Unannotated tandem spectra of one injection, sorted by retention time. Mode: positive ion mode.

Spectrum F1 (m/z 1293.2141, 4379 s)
581.231 (7%); 603.744 (7%); 680.661 (7%); 845.955 (7%); 1010.832 (8%); 1042.074 (61%); 1059.624 (9%); 1076.207 (8%); 1082.065 (21%); 1085.453 (7%); 1162.410 (8%); 1197.540 (8%); 1217.717 (16%); 1230.386 (8%); 1233.477 (26%); 1247.767 (9%); 1275.422 (100%); 1276.476 (12%)

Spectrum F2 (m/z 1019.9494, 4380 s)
363.382 (7%); 369.322 (100%); 637.681 (8%); 649.701 (28%); 651.697 (53%); 652.676 (7%); 663.731 (16%); 677.680 (7%); 689.787 (18%); 697.797 (15%); 703.834 (17%); 723.893 (10%); 731.704 (25%); 737.822 (49%); 743.859 (14%); 745.859 (8%); 757.733 (9%); 1002.114 (26%)

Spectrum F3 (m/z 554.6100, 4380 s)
282.315 (2%); 283.318 (3%); 296.331 (45%); 297.334 (63%); 298.337 (18%); 300.325 (6%); 301.329 (8%); 535.600 (17%); 536.604 (14%); 554.614 (100%)

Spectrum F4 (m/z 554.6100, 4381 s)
296.310 (13%); 297.321 (20%); 356.415 (27%); 357.424 (100%); 358.424 (92%); 535.732 (62%); 536.662 (30%); 537.521 (10%)

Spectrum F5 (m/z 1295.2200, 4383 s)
680.777 (28%); 708.751 (16%); 972.071 (16%); 1038.950 (15%); 1041.002 (45%); 1041.951 (29%); 1042.936 (100%); 1044.001 (15%); 1067.605 (13%); 1081.940 (13%); 1083.123 (14%); 1084.646 (17%); 1184.061 (15%); 1233.490 (18%); 1235.389 (19%); 1259.368 (26%); 1277.389 (84%); 1278.422 (30%)

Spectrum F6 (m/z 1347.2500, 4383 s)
736.806 (39%); 742.779 (22%); 743.764 (25%); 744.945 (13%); 759.828 (8%); 760.979 (11%); 784.718 (16%); 785.862 (100%); 786.688 (37%); 1259.285 (13%); 1272.519 (8%); 1287.309 (8%); 1289.472 (9%); 1311.338 (16%); 1312.513 (11%); 1328.759 (23%); 1329.450 (30%); 1330.382 (23%)

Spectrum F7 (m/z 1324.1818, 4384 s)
548.718 (16%); 722.885 (27%); 736.756 (44%); 737.896 (33%); 738.788 (33%); 742.704 (23%); 748.977 (15%); 764.821 (100%); 765.866 (17%); 785.702 (19%); 1195.654 (19%); 1205.308 (22%); 1237.505 (27%); 1283.357 (22%); 1288.003 (16%); 1289.270 (25%); 1295.277 (30%); 1307.441 (84%)

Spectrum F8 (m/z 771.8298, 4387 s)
477.519 (9%); 519.613 (8%); 533.660 (12%); 547.661 (10%); 561.642 (11%); 589.808 (8%); 603.712 (10%); 617.817 (9%); 631.865 (9%); 640.948 (9%); 645.749 (11%); 659.753 (11%); 673.798 (12%); 687.842 (14%); 701.822 (14%); 715.954 (10%); 745.052 (27%); 753.829 (100%)

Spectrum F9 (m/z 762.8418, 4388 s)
184.073 (27%); 185.077 (6%); 186.077 (2%); 296.330 (1%); 300.325 (7%); 338.378 (2%); 356.388 (3%); 506.565 (5%); 534.598 (2%); 744.834 (3%); 762.841 (100%)

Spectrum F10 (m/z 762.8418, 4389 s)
184.036 (17%); 185.205 (5%); 300.367 (18%); 356.401 (9%); 506.654 (22%); 507.732 (6%); 524.584 (6%); 534.686 (8%); 564.703 (7%); 590.753 (11%); 608.654 (9%); 702.821 (10%); 704.846 (4%); 716.985 (6%); 726.898 (4%); 731.054 (4%); 744.809 (80%); 745.855 (100%)

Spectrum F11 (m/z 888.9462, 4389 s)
566.706 (18%); 589.640 (16%); 594.882 (9%); 603.595 (21%); 604.776 (22%); 605.747 (12%); 622.835 (22%); 769.005 (8%); 775.860 (8%); 836.084 (8%); 843.146 (11%); 845.026 (7%); 853.318 (8%); 854.031 (45%); 861.135 (7%); 870.016 (9%); 871.090 (100%); 872.044 (84%)

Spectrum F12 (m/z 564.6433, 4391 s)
546.589 (54%); 547.573 (100%)

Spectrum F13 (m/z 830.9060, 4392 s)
193.148 (6%); 340.383 (5%); 562.690 (8%); 578.745 (6%); 592.764 (5%); 704.901 (5%); 732.867 (19%); 746.726 (5%); 757.040 (5%); 770.898 (6%); 772.817 (10%); 774.914 (10%); 787.042 (5%); 788.923 (10%); 794.939 (11%); 796.036 (51%); 812.939 (100%); 813.932 (99%)

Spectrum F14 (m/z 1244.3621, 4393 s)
296.331 (11%); 324.361 (9%); 352.393 (18%); 590.660 (8%); 608.669 (97%); 618.690 (7%); 636.701 (100%)

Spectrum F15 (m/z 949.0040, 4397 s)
549.591 (25%); 551.676 (20%); 563.653 (25%); 577.677 (43%); 579.708 (22%); 605.630 (51%); 647.684 (71%); 649.696 (96%); 661.730 (19%); 663.768 (20%); 675.702 (89%); 677.712 (100%); 689.842 (10%); 703.750 (17%); 896.134 (14%); 914.065 (22%); 930.979 (66%); 931.959 (57%)

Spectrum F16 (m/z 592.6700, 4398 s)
591.466 (1%); 591.663 (82%); 591.815 (1%); 591.859 (1%); 591.903 (1%); 591.945 (1%); 591.989 (1%); 592.034 (1%); 592.122 (1%); 592.338 (1%); 592.383 (1%); 592.426 (1%); 592.469 (1%); 592.507 (1%); 592.673 (100%); 592.825 (1%); 592.860 (1%); 592.903 (1%)

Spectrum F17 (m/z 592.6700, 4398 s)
574.700 (100%)

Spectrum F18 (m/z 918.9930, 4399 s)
563.655 (4%); 589.797 (4%); 590.675 (9%); 591.721 (5%); 593.776 (5%); 594.725 (16%); 605.668 (5%); 617.799 (5%); 619.623 (16%); 645.736 (5%); 650.827 (10%); 667.346 (4%); 858.762 (4%); 866.076 (11%); 883.031 (5%); 884.055 (72%); 900.914 (42%); 901.998 (100%)

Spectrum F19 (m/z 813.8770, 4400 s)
184.045 (12%); 505.581 (9%); 533.588 (8%); 547.731 (11%); 561.677 (8%); 575.655 (9%); 589.752 (8%); 617.756 (10%); 631.875 (9%); 659.752 (8%); 673.890 (10%); 715.929 (9%); 729.927 (8%); 743.825 (9%); 755.943 (13%); 757.901 (14%); 795.924 (100%); 796.911 (8%)

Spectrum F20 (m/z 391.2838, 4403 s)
113.089 (30%); 148.988 (100%); 166.999 (20%); 261.177 (16%); 279.122 (92%); 373.318 (6%)

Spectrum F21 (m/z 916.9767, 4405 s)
588.720 (3%); 592.737 (5%); 603.702 (3%); 617.654 (7%); 843.075 (3%); 856.896 (3%); 864.022 (11%); 881.228 (5%); 882.046 (100%); 898.992 (31%); 900.043 (36%)

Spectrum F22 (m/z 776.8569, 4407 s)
272.328 (17%); 300.318 (33%); 301.354 (3%); 356.380 (9%); 730.963 (4%); 758.888 (57%); 759.900 (100%)

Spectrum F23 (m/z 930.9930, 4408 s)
575.563 (3%); 577.645 (4%); 590.795 (3%); 603.658 (54%); 604.624 (4%); 605.664 (26%); 607.578 (5%); 629.575 (37%); 630.659 (6%); 631.683 (100%); 632.712 (5%); 657.751 (4%); 659.683 (3%); 870.964 (6%); 895.016 (5%); 896.050 (36%); 913.031 (57%); 913.992 (88%)

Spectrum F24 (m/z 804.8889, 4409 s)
97.101 (2%); 184.073 (9%); 282.315 (3%); 296.332 (3%); 300.326 (15%); 338.380 (3%); 340.361 (4%); 341.363 (3%); 356.386 (3%); 492.551 (5%); 520.579 (3%); 548.615 (5%); 562.627 (2%); 590.665 (2%); 758.856 (3%); 786.873 (8%); 801.765 (2%); 804.890 (100%)

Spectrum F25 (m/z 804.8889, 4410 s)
300.361 (30%); 340.403 (5%); 356.409 (13%); 492.588 (5%); 505.598 (5%); 524.749 (8%); 536.614 (8%); 548.708 (5%); 550.682 (7%); 552.539 (4%); 744.912 (12%); 745.681 (5%); 746.742 (11%); 758.967 (9%); 761.711 (6%); 762.869 (5%); 786.909 (92%); 787.914 (100%)

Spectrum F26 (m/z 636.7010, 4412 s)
324.381 (18%); 352.411 (19%); 618.800 (100%); 619.794 (32%)

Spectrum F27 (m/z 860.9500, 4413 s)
91.050 (4%); 95.086 (5%); 95.938 (3%); 97.101 (8%); 104.877 (4%); 109.101 (5%); 133.085 (4%); 145.033 (3%); 186.181 (3%); 215.150 (4%); 267.267 (6%); 300.329 (6%); 515.528 (4%); 580.213 (5%); 599.527 (3%); 751.931 (4%); 842.909 (11%); 860.943 (100%)

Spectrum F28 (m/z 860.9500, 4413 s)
538.731 (3%); 576.668 (5%); 577.617 (5%); 589.719 (3%); 592.723 (4%); 594.752 (4%); 650.796 (7%); 800.910 (8%); 802.891 (4%); 824.872 (3%); 825.962 (8%); 842.343 (7%); 843.014 (57%); 843.943 (100%)

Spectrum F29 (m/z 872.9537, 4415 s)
573.536 (8%); 575.606 (12%); 599.677 (5%); 601.610 (6%); 603.733 (7%); 606.829 (4%); 774.971 (7%); 812.869 (11%); 813.902 (6%); 815.055 (16%); 823.032 (5%); 828.907 (5%); 830.895 (10%); 836.944 (11%); 838.058 (43%); 841.015 (8%); 854.989 (100%); 855.984 (83%)

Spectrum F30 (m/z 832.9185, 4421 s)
355.109 (3%); 356.347 (5%); 520.596 (5%); 576.845 (7%); 590.803 (5%); 744.911 (3%); 797.101 (3%); 814.907 (43%); 815.942 (100%)

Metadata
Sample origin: Homo sapiens
Acquired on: LTQ Orbitrap Velos
Preparation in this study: MPLEx chloroform/methanol extraction of cells; lipid (organic) phase dried and analysed by reversed-phase LC-MS/MS on LTQ Orbitrap Velos, positive mode, HSS T3 column.
Run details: method: lipidomics, positive mode, LC-MS/MS, LTQ Orbitrap Velos; time: 48 h; extract: MPLEx chloroform/methanol, lipid phase; treatment: mock infection; material: primary human airway epithelial cells
Data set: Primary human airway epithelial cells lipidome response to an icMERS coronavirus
